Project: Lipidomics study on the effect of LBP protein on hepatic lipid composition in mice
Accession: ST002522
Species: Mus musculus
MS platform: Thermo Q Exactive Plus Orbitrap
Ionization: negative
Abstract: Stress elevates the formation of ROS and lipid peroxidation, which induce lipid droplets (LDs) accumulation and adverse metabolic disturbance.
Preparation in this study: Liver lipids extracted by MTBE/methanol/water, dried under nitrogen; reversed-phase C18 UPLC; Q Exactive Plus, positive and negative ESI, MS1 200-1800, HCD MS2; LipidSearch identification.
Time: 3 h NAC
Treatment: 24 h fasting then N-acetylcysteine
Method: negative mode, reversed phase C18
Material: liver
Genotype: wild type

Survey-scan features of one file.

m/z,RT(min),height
766.5408,8.03,5.4e5
206.8909,8.03,4.1e5
900.5739,8.03,3.3e5
206.6464,8.03,3.2e5
870.5872,8.03,2.0e5
206.8971,8.03,1.6e5
756.5194,8.03,1.6e5
1582.1046,8.03,1.3e5
1676.1081,8.03,1.2e5
818.5362,8.03,1.1e5
840.5164,8.03,7.7e4
221.1179,8.03,7.5e4
778.5691,8.05,5.4e5
1654.0988,8.05,1.8e5
854.5915,8.05,1.1e5
1530.0512,8.05,1.1e5
1594.1023,8.05,1.0e5
887.5554,8.05,1.0e5
203.1365,8.05,7.9e4
257.1757,8.05,7.7e4
293.2123,8.05,6.9e4
243.1600,8.05,6.7e4
677.5255,8.05,6.7e4
733.4814,8.08,7.6e5
1189.7566,8.08,5.5e5
939.5229,8.08,3.3e5
217.8837,8.08,2.1e5
880.5331,8.08,1.8e5
816.4809,8.08,1.8e5
768.5179,8.08,1.5e5
218.1347,8.08,1.1e5
217.8901,8.08,9.4e4
229.1442,8.08,8.8e4
969.6112,8.10,1.0e6
1227.7470,8.10,8.1e5
1254.7671,8.10,5.2e5
1237.7779,8.10,4.8e5
1305.7625,8.10,3.3e5
1351.7544,8.10,3.0e5
843.5412,8.10,2.9e5
784.5070,8.10,2.0e5
1276.7882,8.10,1.3e5
963.5414,8.10,1.2e5
1110.6988,8.10,7.5e4
227.0922,8.10,6.2e4
1398.8100,8.12,3.6e5
780.4804,8.12,3.0e5
820.5143,8.12,3.0e5
841.5203,8.12,1.5e5
257.9388,8.12,1.1e5
830.4959,8.14,7.6e5
926.5917,8.14,1.6e5
898.4831,8.14,1.3e5
897.5506,8.17,6.6e5
870.5520,8.17,5.2e5
759.4999,8.17,3.4e5
860.5811,8.17,1.8e5
784.5499,8.17,1.6e5
785.5161,8.17,9.7e4
491.3414,8.19,6.9e5
808.5114,8.19,5.1e5
804.4803,8.19,3.8e5
810.5286,8.19,3.4e5
1068.6716,8.19,2.4e5
243.0620,8.19,9.8e4
1518.0536,8.19,9.7e4
341.2696,8.19,9.0e4
797.5347,8.21,8.3e5
200.1363,8.21,4.0e5
1557.0929,8.21,2.2e5
936.5215,8.21,2.2e5
200.3871,8.21,2.0e5
200.1421,8.21,1.7e5
792.5183,8.21,1.4e5
639.4963,8.21,1.3e5
754.5033,8.21,1.2e5
216.0064,8.21,1.0e5
836.5418,8.21,7.2e4
866.5910,8.21,7.0e4
902.5899,8.23,1.0e5
568.3628,8.23,6.9e4
811.5330,8.26,1.3e5
699.4784,8.26,7.9e4
411.3482,8.28,5.0e5
221.1543,8.28,1.0e5
301.2265,8.32,4.1e5
1632.1215,8.32,1.4e5
851.0089,8.34,6.0e5
1544.0704,8.34,5.7e5
301.2234,8.37,5.6e5
283.1913,8.39,1.6e5
1682.1372,8.41,8.1e5
674.5134,8.41,5.8e5
1579.1410,8.41,4.4e5
737.5354,8.41,2.7e5
219.4010,8.41,1.6e5
223.6377,8.44,1.1e6
223.8886,8.44,5.9e5
782.5355,8.44,5.8e5
219.1442,8.44,5.8e5
944.5630,8.44,5.0e5
841.5440,8.44,4.8e5
223.6447,8.44,4.6e5
662.4774,8.44,4.5e5
819.5247,8.44,4.1e5
1708.1505,8.44,3.4e5
219.3953,8.44,3.0e5
780.5188,8.44,3.0e5
776.5204,8.44,2.6e5
216.9967,8.44,2.4e5
694.4823,8.44,2.3e5
219.1506,8.44,2.2e5
848.5441,8.44,1.5e5
962.5389,8.44,1.4e5
720.4976,8.46,1.1e6
208.0644,8.46,1.1e6
530.3534,8.46,1.0e6
480.3098,8.46,9.9e5
452.2782,8.46,9.2e5
760.4911,8.46,8.4e5
563.2286,8.46,8.3e5
524.2782,8.46,7.8e5
774.5072,8.46,7.7e5
486.2794,8.46,7.7e5
769.5023,8.46,7.1e5
478.2938,8.46,7.0e5
675.5191,8.46,6.9e5
782.4978,8.46,5.8e5
766.5373,8.46,5.7e5
748.4925,8.46,5.5e5
868.5506,8.46,5.5e5
560.2288,8.46,5.3e5
857.5169,8.46,5.1e5
561.2284,8.46,4.9e5
871.5346,8.46,4.4e5
557.2291,8.46,4.0e5
677.4998,8.46,3.9e5
806.5365,8.46,3.7e5
206.9722,8.46,3.7e5
860.5398,8.46,3.5e5
867.5547,8.46,3.4e5
833.5182,8.46,3.2e5
809.5172,8.46,3.2e5
884.5383,8.46,3.1e5
565.2310,8.46,3.0e5
798.5334,8.46,2.9e5
817.5039,8.46,2.8e5
476.2787,8.46,2.8e5
500.2783,8.46,2.6e5
575.3577,8.46,2.4e5
559.4738,8.46,2.0e5
295.2276,8.46,1.9e5
847.5531,8.46,1.8e5
504.3541,8.46,1.7e5
586.5057,8.48,1.1e6
864.5387,8.48,8.0e5
806.4971,8.48,8.0e5
700.5290,8.48,7.5e5
505.3506,8.48,7.0e5
810.5290,8.48,5.6e5
796.5150,8.48,5.5e5
836.5822,8.48,5.1e5
514.2753,8.48,4.8e5
691.4916,8.48,4.6e5
301.2190,8.48,4.5e5
377.2727,8.48,4.3e5
562.2296,8.48,3.7e5
230.1417,8.48,3.2e5
795.5181,8.48,3.1e5
784.5145,8.48,2.4e5
758.4983,8.48,2.3e5
545.3467,8.48,2.0e5
230.3929,8.48,1.9e5
311.2227,8.48,1.5e5
823.5489,8.50,1.0e6
825.5642,8.50,4.9e5
804.5240,8.50,3.2e5
631.3354,8.52,5.8e5
849.5646,8.52,2.4e5
201.1127,8.52,1.1e5
782.6383,8.55,5.0e5
732.4980,8.55,4.7e5
873.5502,8.55,4.4e5
858.5232,8.55,2.9e5
362.8752,8.55,2.5e5
760.5592,8.55,2.3e5
491.3596,8.55,1.3e5
902.5936,8.57,8.3e5
773.5820,8.57,6.2e5
235.9257,8.57,6.1e5
233.1544,8.57,1.8e5
390.8704,8.57,1.8e5
554.4788,8.61,9.4e5
685.4824,8.61,6.6e5
206.8972,8.66,7.6e5
900.5633,8.70,1.0e6
721.5026,8.70,6.5e5
746.5140,8.72,1.1e6
726.5090,8.72,5.8e5
1634.1345,8.75,8.8e5
213.1443,8.75,8.6e5
213.1503,8.75,4.5e5
926.5782,8.77,1.0e6
767.5372,8.77,8.4e5
835.5705,8.79,3.6e5
301.2216,8.81,8.5e5
1643.1128,8.81,7.2e5
297.2436,8.81,2.9e5
802.1479,8.84,7.1e5
279.2329,8.86,4.5e5
747.5638,8.90,2.6e5
902.5764,8.92,6.9e5
1612.1446,8.92,5.6e5
726.5078,8.92,2.3e5
202.6330,8.92,1.5e5
207.1440,8.94,1.0e6
768.5557,8.94,6.1e5
207.3949,8.94,5.0e5
207.1501,8.94,4.9e5
425.3638,8.97,1.0e6
752.5242,8.97,4.8e5
1528.0373,8.97,3.7e5
1502.0201,8.99,2.8e5
283.1914,8.99,1.2e5
1529.0439,9.05,2.3e5
216.0069,9.05,1.3e5
862.5975,9.08,1.1e6
770.5330,9.08,4.3e5
864.4477,9.08,3.4e5
216.9969,9.08,1.8e5
849.5522,9.08,1.7e5
1548.0988,9.10,9.1e5
1572.0997,9.10,6.2e5
303.2328,9.10,2.5e5
920.5640,9.10,2.4e5
213.1444,9.10,2.3e5
897.5671,9.14,4.8e5
768.5568,9.16,7.3e5
1454.0201,9.16,5.8e5
728.5251,9.16,5.2e5
1472.0688,9.16,5.2e5
714.1776,9.16,3.2e5
1479.0246,9.16,1.9e5
232.9313,9.16,1.6e5
1462.0263,9.19,8.9e5
814.4328,9.19,7.0e5
736.5503,9.19,2.4e5
676.4895,9.19,1.7e5
1510.0848,9.21,7.6e5
600.5219,9.21,6.6e5
565.5106,9.21,4.6e5
871.5701,9.21,2.7e5
1426.8413,9.21,2.4e5
227.1285,9.21,1.4e5
760.5139,9.21,1.4e5
1460.0654,9.21,1.2e5
210.1442,9.23,2.5e5
908.5648,9.23,2.4e5
844.5109,9.23,2.4e5
1456.0401,9.25,1.1e6
558.4662,9.25,5.9e5
1536.1013,9.25,5.3e5
585.4854,9.25,4.8e5
301.2214,9.25,3.6e5
636.4835,9.25,3.5e5
1518.0538,9.25,3.1e5
1507.0545,9.25,2.8e5
522.4894,9.25,2.3e5
682.4720,9.25,1.9e5
201.1126,9.25,1.4e5
741.6053,9.27,4.8e5
1488.0433,9.27,2.0e5
1553.0579,9.27,1.1e5
840.4518,9.30,4.6e5
870.4812,9.30,1.9e5
390.8702,9.30,1.5e5
823.5503,9.30,1.3e5
898.5797,9.30,1.1e5
761.5361,9.32,8.4e5
851.6301,9.32,1.8e5
825.5551,9.32,1.5e5
283.1913,9.32,1.1e5
799.5496,9.34,6.9e5
837.5478,9.34,6.7e5
1478.8743,9.34,4.1e5
875.5664,9.34,3.1e5
880.5670,9.34,2.9e5
870.5507,9.34,1.9e5
857.5177,9.34,1.3e5
242.1759,9.34,6.9e4
598.5060,9.37,7.6e5
703.4973,9.37,5.1e5
588.4772,9.37,3.9e5
786.5661,9.37,3.2e5
362.8753,9.37,1.9e5
894.5483,9.37,1.5e5
208.0644,9.37,1.3e5
207.0659,9.37,8.2e4
832.5116,9.39,7.9e5
884.5660,9.41,5.5e5
798.5455,9.41,3.6e5
1536.1016,9.41,3.3e5
204.1442,9.41,2.7e5
864.4486,9.41,2.1e5
1530.0545,9.41,2.1e5
756.5561,9.41,2.0e5
762.5683,9.41,1.7e5
204.3950,9.41,1.3e5
204.1498,9.41,1.1e5
1550.1137,9.43,1.0e5
230.0205,9.43,6.7e4
1598.1148,9.45,5.0e5
868.5626,9.45,4.3e5
1574.1164,9.45,4.1e5
1650.1692,9.45,4.0e5
702.5441,9.45,2.5e5
309.2070,9.45,8.3e4
219.8987,9.48,1.1e6
219.6549,9.48,8.3e5
219.9056,9.48,4.5e5
281.2484,9.48,2.4e5
1008.5537,9.48,1.5e5
223.0974,9.48,6.7e4
702.5085,9.50,8.5e5
1624.1266,9.50,1.8e5
790.5027,9.52,6.8e5
822.4380,9.52,4.2e5
703.5481,9.52,1.2e5
265.1479,9.54,5.2e5
864.6132,9.54,3.5e5
1586.1186,9.54,3.3e5
608.5265,9.54,2.4e5
844.6015,9.54,1.8e5
709.5056,9.57,7.6e5
293.1757,9.57,6.0e5
820.5114,9.57,5.5e5
737.5141,9.57,4.7e5
760.5291,9.57,4.7e5
761.5317,9.57,3.8e5
816.5167,9.57,3.3e5
208.0645,9.57,2.8e5
824.5466,9.57,2.5e5
687.4974,9.57,2.3e5
491.3593,9.57,1.6e5
894.5482,9.57,1.4e5
729.5276,9.59,9.4e5
267.1965,9.59,7.3e4
814.5969,9.61,9.5e5
1612.1518,9.61,4.9e5
1482.0909,9.61,3.6e5
1456.0757,9.61,1.9e5
1524.0972,9.61,1.9e5
858.5276,9.61,1.3e5
1510.1647,9.63,7.3e5
769.5484,9.63,4.5e5
715.5738,9.63,3.8e5
1589.1562,9.63,2.6e5
236.1052,9.63,9.6e4
223.1337,9.63,8.2e4
866.5909,9.66,5.5e5
839.5625,9.66,2.1e5
1535.1749,9.68,2.7e5
801.6130,9.68,2.7e5
1638.1678,9.68,1.8e5
243.1602,9.68,8.3e4
795.5517,9.70,2.3e5
796.5498,9.70,2.2e5
1500.0995,9.70,1.5e5
299.2589,9.70,1.4e5
725.5310,9.72,7.1e5
201.4007,9.72,6.2e5
913.5802,9.72,4.6e5
301.2183,9.72,3.7e5
713.5133,9.72,3.1e5
821.5675,9.72,1.9e5
206.9723,9.72,1.7e5
1588.1514,9.77,2.7e5
213.9054,9.79,9.3e5
855.5167,9.79,5.9e5
844.5637,9.79,4.1e5
855.0331,9.79,4.0e5
854.1267,9.79,3.6e5
301.2245,9.81,9.2e5
848.5671,9.81,5.4e5
827.6294,9.84,5.9e5
790.9365,9.84,4.0e5
327.2329,9.84,3.7e5
790.1274,9.84,2.9e5
582.4559,9.86,9.0e5
838.5592,9.91,5.2e5
924.5903,9.91,4.1e5
851.5636,9.93,2.9e5
1576.1333,9.95,9.8e5
1640.1841,9.95,9.6e5
862.5983,9.95,7.0e5
853.6458,9.95,3.9e5
904.5943,9.97,1.0e6
1590.1662,9.97,3.0e5
207.9050,9.99,9.0e5
847.5800,9.99,2.6e5
